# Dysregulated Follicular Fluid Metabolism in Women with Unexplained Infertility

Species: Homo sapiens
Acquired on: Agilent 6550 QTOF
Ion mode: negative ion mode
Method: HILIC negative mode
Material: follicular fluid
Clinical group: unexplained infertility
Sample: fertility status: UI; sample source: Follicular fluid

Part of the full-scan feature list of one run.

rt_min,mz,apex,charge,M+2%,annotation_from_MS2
12.60,368.999,1.3e3,-,-,
12.60,306.999,1.2e3,-,-,
12.62,523.296,1.9e3,1,-,
12.62,282.996,1.3e3,-,-,
12.66,326.029,1.7e3,-,-,
12.67,240.991,1.5e3,-,-,
12.71,291.006,1.5e3,-,-,
12.71,164.997,1.3e3,-,-,
12.72,239.091,2.4e3,-,-,
12.72,269.000,1.4e3,-,-,
12.76,246.999,2.1e3,-,-,
12.76,324.997,1.2e3,-,-,
12.80,188.985,1.2e4,-,-,C6H5O5S-
12.80,318.998,1.5e3,-,-,
12.80,284.996,1.4e3,-,-,
12.80,140.995,1.4e3,-,-,
12.80,196.987,1.3e3,-,-,
12.80,195.101,1.2e3,-,-,
12.82,247.037,3.8e3,-,-,
12.82,107.049,1.5e3,-,-,
12.82,351.006,1.4e3,-,-,
12.86,311.222,3.6e3,-,-,
12.86,264.992,1.6e3,-,-,
12.86,268.997,1.2e3,-,-,
12.87,190.993,1.8e3,-,-,
12.87,267.070,1.5e3,-,-,
12.87,304.996,1.2e3,-,-,
12.89,199.000,2.5e3,-,-,
12.89,182.987,1.3e3,-,-,
12.91,316.996,1.2e3,-,-,
12.92,220.985,2.0e3,-,-,
12.92,312.172,1.3e3,-,-,
12.92,339.005,1.3e3,-,-,
12.97,260.996,1.2e3,-,-,
12.99,163.001,1.8e3,-,-,
12.99,298.997,1.3e3,-,-,
12.99,176.824,1.2e3,-,-,
12.99,196.995,1.2e3,-,-,
13.01,115.920,1.4e3,-,-,
13.02,242.989,1.8e3,-,-,
13.02,235.096,1.4e3,-,-,
13.02,250.995,1.2e3,-,-,
13.06,232.987,1.8e3,-,-,
13.06,189.989,1.5e3,-,-,
13.07,125.023,2.0e3,-,-,
13.07,276.993,1.2e3,-,-,
13.09,254.986,1.4e3,-,-,
13.11,153.867,3.6e3,-,-,
13.11,109.028,3.4e3,-,-,
13.11,282.992,1.2e3,-,-,
13.15,247.032,4.2e3,-,-,
13.15,264.990,1.3e3,-,-,
13.15,290.999,1.3e3,-,-,
13.15,233.004,1.2e3,-,-,
13.18,128.996,2.1e3,-,-,
13.22,214.996,2.0e3,-,-,
13.22,182.988,1.2e3,-,-,
13.27,177.018,1.5e3,-,-,
13.27,316.999,1.2e3,-,-,
13.30,208.984,1.2e3,-,-,
13.34,258.920,1.4e3,-,-,
13.35,292.991,1.2e3,-,-,
13.37,126.018,3.1e3,-,-,
13.37,290.994,1.8e3,-,-,
13.37,272.990,1.2e3,-,-,
13.41,144.029,2.3e3,-,-,
13.41,214.782,2.3e3,-,-,
13.44,334.995,1.2e3,-,-,
13.46,218.778,1.2e3,-,-,
13.48,169.012,3.9e3,1,-,
13.48,212.784,1.2e3,-,-,
13.53,177.015,1.4e3,-,-,
13.53,315.000,1.2e3,-,-,
13.53,333.003,1.2e3,-,-,
13.58,155.865,2.5e3,-,-,
13.58,244.985,1.1e3,-,-,
13.63,290.991,1.6e3,-,-,
13.64,247.031,3.4e3,-,-,
13.64,162.019,1.8e3,-,-,
13.66,182.987,1.2e3,-,-,
13.68,267.123,2.2e3,-,-,
13.68,216.779,2.1e3,-,-,
13.71,190.992,1.6e3,-,-,
13.73,232.985,1.4e3,-,-,
13.82,132.991,1.4e3,-,-,
13.86,177.019,1.2e3,-,-,
13.88,290.995,1.6e3,-,-,
13.90,220.985,1.5e3,-,-,
13.91,249.037,2.0e3,-,-,
13.91,190.992,1.4e3,-,-,
13.93,247.036,4.8e3,-,-,
13.93,152.996,2.1e3,-,-,
13.93,202.995,1.2e3,-,-,
14.01,127.039,1.8e3,-,-,
14.05,249.035,2.2e3,-,-,
14.05,264.992,1.4e3,-,-,
14.05,284.993,1.2e3,-,-,
14.07,298.998,1.1e3,-,-,
14.07,232.987,1.1e3,-,-,
14.08,290.992,1.6e3,-,-,
14.10,292.988,1.7e3,-,-,
14.10,220.982,1.3e3,-,-,
14.14,190.996,1.7e3,-,-,
14.14,450.311,1.2e3,-,-,
14.18,484.282,1.3e3,1,-,
14.22,353.046,4.2e3,1,12,
14.22,220.985,1.5e3,-,-,
14.23,448.306,1.9e4,-,-,
14.23,250.996,1.2e3,-,-,
14.27,229.051,4.4e3,-,-,
14.27,218.988,1.8e3,-,-,
14.27,241.823,1.4e3,-,-,
14.28,300.994,1.3e3,-,-,
14.30,449.309,6.0e3,1,-,
14.36,317.027,1.2e3,-,-,
14.39,182.987,1.3e3,-,-,
14.43,297.152,3.6e3,-,-,
14.43,259.814,1.4e3,-,-,
14.45,183.847,2.3e3,-,-,
14.45,264.993,1.2e3,-,-,
14.45,177.017,1.2e3,-,-,
14.46,180.877,2.7e3,-,-,
14.46,190.996,1.5e3,-,-,
14.48,234.991,1.2e3,-,-,
14.60,245.047,8.6e3,-,-,
14.60,178.993,1.3e3,-,-,
14.64,346.075,2.5e3,-,-,
14.66,206.853,2.9e3,-,-,
14.66,220.986,1.2e3,-,-,
14.68,178.050,4.4e4,1,-,
14.68,170.987,3.8e3,-,-,
14.68,283.071,2.0e3,1,-,
14.69,345.073,1.4e4,-,-,
14.69,134.060,5.5e3,1,-,
14.69,301.081,3.4e3,-,-,
14.69,185.844,1.4e3,-,-,
14.69,220.814,1.2e3,-,-,
14.69,264.829,1.2e3,-,-,
14.78,178.879,5.1e3,-,-,
14.78,199.880,1.6e3,-,-,
14.78,218.816,1.4e3,-,-,
14.85,249.034,2.7e3,-,-,
14.85,157.899,2.0e3,-,-,
14.86,229.860,1.6e3,-,-,
14.86,200.997,1.5e3,-,-,
14.86,208.850,1.3e3,-,-,
14.95,214.995,1.2e3,-,-,
14.99,215.055,1.8e3,-,-,
15.02,136.039,3.1e3,-,-,
15.02,108.044,1.5e3,-,-,
15.02,199.880,1.2e3,-,-,
15.02,126.904,1.1e3,-,-,
15.04,154.050,2.0e3,-,-,
15.04,264.990,1.2e3,-,-,
15.06,177.019,1.2e3,-,-,
15.12,220.984,1.6e3,-,-,
15.12,282.994,1.2e3,-,-,
15.16,381.135,1.9e3,1,-,
15.16,254.986,1.4e3,-,-,
15.16,103.002,1.2e3,-,-,
15.18,163.023,2.3e3,-,-,
15.18,447.053,1.5e3,-,-,
15.18,274.051,1.3e3,-,-,
15.18,179.048,1.3e3,-,-,
15.25,163.003,1.9e3,-,-,
15.25,509.276,1.1e3,-,-,
15.26,250.996,1.4e3,-,-,
15.32,345.085,4.3e3,-,-,
15.32,166.017,2.7e3,-,-,
15.36,315.010,1.2e3,-,-,
15.40,511.289,3.6e3,-,-,
15.41,236.980,1.8e3,-,-,
15.41,210.976,1.2e3,-,-,
15.43,264.991,1.6e3,-,-,
15.46,254.984,1.3e3,-,-,
15.51,146.987,3.4e3,-,-,
15.51,232.985,1.3e3,-,-,
15.60,200.996,1.3e3,-,-,
15.62,268.986,1.8e3,-,-,
15.62,374.085,1.7e3,-,-,
15.66,168.992,1.8e3,-,-,
15.70,250.996,1.5e3,-,-,
15.76,203.000,4.4e3,-,-,
15.76,263.085,1.7e3,-,-,
15.76,293.177,1.6e3,-,-,
15.76,635.056,1.5e3,-,-,
15.79,404.128,1.8e3,-,-,
15.79,236.983,1.4e3,-,-,
15.87,180.992,1.2e3,-,-,
15.91,435.081,1.4e3,-,-,
15.92,134.893,1.5e4,-,-,
15.92,169.013,2.3e3,-,-,
15.94,111.008,3.1e3,-,-,
15.96,158.986,1.9e3,-,-,
15.97,135.894,2.1e3,-,-,
15.97,176.043,1.4e3,-,-,
16.01,136.890,5.4e3,-,-,
16.01,312.171,2.4e3,-,-,
16.01,347.091,1.3e3,-,-,
16.01,537.415,1.3e3,-,-,
